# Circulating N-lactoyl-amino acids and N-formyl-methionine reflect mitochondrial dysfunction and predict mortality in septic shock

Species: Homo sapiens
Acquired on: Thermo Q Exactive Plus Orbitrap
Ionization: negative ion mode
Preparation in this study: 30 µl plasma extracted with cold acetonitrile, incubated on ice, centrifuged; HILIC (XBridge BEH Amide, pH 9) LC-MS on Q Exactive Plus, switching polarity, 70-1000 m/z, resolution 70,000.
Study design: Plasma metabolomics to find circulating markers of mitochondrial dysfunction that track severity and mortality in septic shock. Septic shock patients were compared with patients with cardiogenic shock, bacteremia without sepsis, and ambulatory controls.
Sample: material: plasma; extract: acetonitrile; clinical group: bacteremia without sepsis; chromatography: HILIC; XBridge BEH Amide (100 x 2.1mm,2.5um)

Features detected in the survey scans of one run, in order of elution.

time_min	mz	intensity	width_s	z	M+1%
4.33	383.024	1.2e5	6	-	-
4.33	200.104	1.1e5	11	-	-
4.33	347.047	1.1e5	7	-	-
4.33	329.021	9.4e4	6	-	-
4.33	253.108	8.7e4	5	-	-
4.33	407.069	7.5e4	6	-	-
4.33	363.105	7.3e4	5	-	-
4.33	327.044	6.6e4	6	-	-
4.33	429.050	6.0e4	5	-	-
4.33	372.076	5.2e4	5	-	-
4.33	279.039	5.2e4	5	-	-
4.33	219.066	4.9e4	5	-	-
4.33	507.026	4.8e4	5	-	-
4.33	183.041	4.4e4	7	-	-
4.33	305.037	4.3e4	7	-	-
4.33	159.030	4.0e4	6	-	-
4.33	489.072	3.6e4	5	-	-
4.33	118.005	3.2e4	33	-	-
4.35	427.086	3.8e5	5	-	-
4.35	175.018	2.8e5	5	-	-
4.35	449.068	2.3e5	5	-	-
4.35	384.080	1.6e5	5	1	33
4.35	539.250	5.0e4	10	-	-
4.35	261.124	4.7e4	5	-	-
4.35	527.213	3.7e4	7	-	-
4.35	227.129	3.5e4	13	-	-
4.35	88.049	3.0e4	12	-	-
4.37	389.021	4.7e5	6	1	12
4.37	131.035	4.6e5	17	-	-
4.37	240.975	3.5e5	10	-	-
4.37	139.026	3.4e5	9	-	-
4.37	97.005	2.5e5	9	-	-
4.37	184.013	2.5e5	9	-	-
4.37	96.021	2.4e5	9	-	-
4.37	204.998	2.1e5	9	-	-
4.37	265.019	1.6e5	10	-	-
4.37	242.049	1.6e5	5	-	-
4.37	367.039	1.4e5	5	-	-
4.37	242.972	1.2e5	10	-	-
4.37	254.080	1.2e5	4	-	-
4.37	446.980	1.1e5	6	-	-
4.37	300.952	8.4e4	6	-	-
4.37	267.994	6.8e4	7	-	-
4.37	471.024	6.5e4	6	-	-
4.37	322.978	6.3e4	10	-	-
4.37	287.001	5.8e4	9	-	-
4.37	186.987	5.8e4	9	-	-
4.37	122.000	5.5e4	11	-	-
4.37	429.025	5.1e4	9	-	-
4.37	344.959	5.0e4	12	-	-
4.37	279.233	4.1e4	49	-	-
4.37	256.077	3.8e4	9	-	-
4.37	226.980	3.7e4	10	-	-
4.37	390.986	3.4e4	9	-	-
4.37	197.969	2.9e4	6	-	-
4.39	146.046	5.4e5	5	-	-
4.39	124.002	3.1e5	42	-	-
4.39	244.094	2.3e5	6	1	12
4.39	613.360	1.1e5	6	1	34
4.39	347.022	8.3e4	7	-	-
4.39	98.949	6.3e4	11	-	-
4.39	369.004	6.1e4	9	-	-
4.39	268.991	5.9e4	9	-	-
4.39	308.983	5.6e4	9	-	-
4.39	325.040	5.6e4	5	-	-
4.39	243.995	4.3e4	9	-	-
4.39	90.992	3.7e4	9	-	-
4.39	187.098	3.4e4	11	-	-
4.39	223.009	3.0e4	10	-	-
4.39	451.007	3.0e4	7	-	-
4.39	161.992	3.0e4	5	-	-
4.39	107.025	2.9e4	28	-	-
4.41	194.906	2.5e5	24	-	-
4.41	216.088	1.6e5	5	-	-
4.41	303.073	1.3e5	4	-	-
4.41	261.029	1.2e5	4	-	-
4.41	154.062	1.2e5	9	-	-
4.41	289.070	9.6e4	7	-	-
4.41	300.039	5.8e4	7	-	-
4.41	158.021	5.0e4	27	-	-
4.41	291.067	3.6e4	6	-	-
4.41	122.036	3.5e4	24	-	-
4.41	415.198	3.2e4	5	-	-
4.43	85.005	6.3e5	33	-	-
4.43	158.082	2.8e5	6	-	-
4.43	219.078	1.1e5	6	-	-
4.43	225.113	9.8e4	6	-	-
4.43	252.083	8.6e4	5	-	-
4.43	138.023	3.6e4	6	-	-
4.43	426.962	2.9e4	11	-	-
4.45	160.061	6.6e5	4	-	-
4.45	212.090	4.2e5	7	-	-
4.45	170.080	1.7e5	6	-	-
4.45	233.026	1.4e5	5	-	-
4.45	131.084	1.3e5	6	-	-
4.45	188.046	1.2e5	6	-	-
4.45	195.063	1.1e5	5	-	-
4.45	172.062	9.4e4	6	-	-
4.45	298.933	8.7e4	12	-	-
4.45	174.077	8.7e4	6	-	-
4.45	235.022	5.1e4	5	-	-
4.45	283.164	4.8e4	5	-	-
4.45	280.979	4.1e4	28	-	-
4.45	300.930	4.1e4	11	-	-
4.45	251.077	3.9e4	5	-	-
4.45	294.094	3.4e4	5	-	-
4.47	181.037	3.0e5	10	-	-
4.47	204.971	2.0e5	29	-	-
4.47	146.082	1.6e5	6	-	-
4.47	174.041	1.2e5	6	-	-
4.47	262.955	9.0e4	21	-	-
4.47	300.084	6.8e4	6	-	-
4.47	220.945	6.5e4	16	-	-
4.47	270.943	5.1e4	13	-	-
4.47	368.977	4.1e4	13	-	-
4.47	198.976	4.1e4	25	-	-
4.47	302.948	3.4e4	20	-	-
4.47	188.939	3.0e4	17	-	-
4.49	181.010	4.7e5	31	-	-
4.49	246.981	2.6e5	23	-	-
4.49	152.996	1.3e5	5	-	-
4.49	218.020	1.2e5	5	-	-
4.49	220.083	1.2e5	16	-	-
4.49	328.984	9.8e4	17	-	-
4.49	282.156	9.0e4	5	-	-
4.49	286.974	8.4e4	12	-	-
4.49	117.929	6.7e4	27	-	-
4.49	253.120	6.6e4	8	-	-
4.49	345.016	5.6e4	16	-	-
4.49	320.971	5.1e4	16	-	-
4.49	220.029	4.5e4	11	-	-
4.49	351.177	4.1e4	5	-	-
4.51	282.005	3.9e5	8	-	-
4.51	211.082	2.7e5	7	-	-
4.51	381.152	1.4e5	5	-	-
4.51	194.067	6.3e4	7	-	-
4.51	280.104	5.2e4	7	-	-
4.51	141.011	5.1e4	34	-	-
4.51	189.067	5.0e4	14	-	-
4.53	260.023	8.0e5	8	-	-
4.53	161.046	7.4e5	7	1	7
4.53	92.928	6.2e5	10	-	-
4.53	137.036	5.2e5	7	1	5
4.53	283.078	4.6e5	8	1	8
4.53	94.925	4.3e5	10	-	-
4.53	311.116	1.9e5	5	-	-
4.53	536.135	1.6e5	7	1	25
4.53	304.044	1.6e5	8	-	-
4.53	93.046	1.4e5	6	-	-
4.53	249.079	8.7e4	5	-	-
4.53	252.089	8.3e4	6	-	-
4.53	339.964	7.1e4	6	-	-
4.53	309.100	7.0e4	6	-	-
4.53	255.035	6.9e4	6	-	-
4.53	157.037	6.4e4	15	-	-
4.53	490.129	5.7e4	8	-	-
4.53	250.987	5.3e4	5	-	-
4.53	264.086	5.2e4	5	-	-
4.53	306.041	5.0e4	8	-	-
4.53	134.865	4.0e4	31	-	-
4.53	262.019	3.8e4	7	-	-
4.55	84.951	4.8e5	21	-	-
4.55	138.017	2.9e5	5	-	-
4.55	206.002	2.6e5	6	-	-
4.55	173.994	2.3e5	5	-	-
4.55	198.038	2.2e5	5	-	-
4.55	337.126	2.0e5	5	-	-
4.55	199.059	2.0e5	13	-	-
4.55	287.069	1.7e5	4	-	-
4.55	171.041	1.6e5	11	-	-
4.55	220.021	1.5e5	6	-	-
4.55	193.035	1.5e5	11	-	-
4.55	207.999	9.5e4	6	-	-
4.55	233.057	8.1e4	11	-	-
4.55	185.013	6.2e4	4	-	-
4.55	200.043	5.8e4	13	-	-
4.55	176.057	4.5e4	5	-	-
4.55	141.012	4.3e4	21	-	-
4.55	155.033	3.8e4	5	-	-
4.55	558.116	3.5e4	7	-	-
4.57	145.014	5.3e5	7	1	5
4.57	279.089	4.4e5	5	-	-
4.57	230.047	3.4e5	7	-	-
4.57	340.125	3.4e5	6	-	-
4.57	146.046	3.3e5	8	-	-
4.57	285.094	2.8e5	5	-	-
4.57	188.036	2.4e5	8	-	-
4.57	120.997	2.3e5	8	-	-
4.57	319.077	1.9e5	8	-	-
4.57	100.041	1.6e5	12	-	-
4.57	365.120	1.6e5	5	-	-
4.57	233.021	1.2e5	6	-	-
4.57	278.093	1.1e5	5	-	-
4.57	176.994	1.0e5	5	-	-
4.57	270.039	9.6e4	7	-	-
4.57	247.063	9.4e4	4	-	-
4.57	306.060	9.2e4	5	-	-
4.57	339.141	8.9e4	5	-	-
4.57	290.068	8.4e4	5	-	-
4.57	322.009	7.7e4	7	-	-
